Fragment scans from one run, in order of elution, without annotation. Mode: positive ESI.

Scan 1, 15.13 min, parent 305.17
{"mass_to_charge": [287.088,204.975,269.139,259.143,245.232,286.062,241.142,261.107,247.135,277.138], "i": [999,165,131,123,75,66,48,47,45,45]}

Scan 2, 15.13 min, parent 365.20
{"mass_to_charge": [347.082,319.093,329.041,300.999,348.088,346.308,305.123,321.203,320.084,303.138], "i": [999,171,149,99,92,79,73,56,54,39]}

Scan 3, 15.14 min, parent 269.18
{"mass_to_charge": [251.053,153.019,233.107,223.078,269.184,173.107,191.034,241.162,209.130,227.053], "i": [999,304,271,207,192,176,149,135,112,92]}

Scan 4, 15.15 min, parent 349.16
{"mass_to_charge": [331.096,313.019,303.070,289.127,285.133,332.014,304.059,330.130,271.157,257.111], "i": [999,186,153,76,70,58,43,42,32,32]}

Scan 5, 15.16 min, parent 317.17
{"mass_to_charge": [299.134,271.128,281.241,289.101,198.142,257.109,253.221,300.120,255.214,273.008], "i": [999,174,140,116,110,84,82,67,62,49]}

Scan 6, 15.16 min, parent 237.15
{"mass_to_charge": [219.083,191.104,159.003,177.153,194.954,209.143,181.045,173.143,205.150,179.171], "i": [999,332,195,147,127,104,92,79,70,70]}

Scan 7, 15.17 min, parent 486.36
{"mass_to_charge": [469.111,468.129,322.283,451.060,450.088,442.056,441.095,440.384,359.053,423.210], "i": [999,746,180,168,132,104,79,75,72,69]}

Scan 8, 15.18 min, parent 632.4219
{"mass_to_charge": [614.168,597.082,615.147,596.051,588.265,509.075,578.241,586.175,505.241,553.449], "i": [999,926,784,167,152,116,107,100,93,81]}

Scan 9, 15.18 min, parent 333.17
{"mass_to_charge": [315.103,287.128,297.112,269.148,273.137,289.165,305.027,291.280,316.083], "i": [999,194,182,70,67,59,52,35,34]}

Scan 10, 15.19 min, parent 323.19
{"mass_to_charge": [305.077,287.034,277.074,196.059,263.111,259.112,306.154,295.200,235.234,180.969], "i": [999,152,144,91,84,63,60,51,49,49]}

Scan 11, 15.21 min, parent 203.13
{"mass_to_charge": [185.018,175.061,161.017,146.995,159.065], "i": [999,239,155,73,73]}

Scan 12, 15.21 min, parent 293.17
{"mass_to_charge": [275.063,219.075,247.155,265.149,257.103,261.031,220.256,233.156,229.180,249.192], "i": [999,212,161,133,129,102,101,100,66,58]}

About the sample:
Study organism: Coral reef sea water
Instrument: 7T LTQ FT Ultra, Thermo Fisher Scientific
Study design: Dissolved organic matter in reef seawater was profiled to test how sponge metabolism changes its composition. Seawater entering (inhalant) and exiting (exhalent) two Caribbean sponge species was compared with off reef seawater.
Treatment: off reef seawater
Setting: near-shore hard bottom reef
Material: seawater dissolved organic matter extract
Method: reverse phase LC, positive ESI, FT-ICR
Data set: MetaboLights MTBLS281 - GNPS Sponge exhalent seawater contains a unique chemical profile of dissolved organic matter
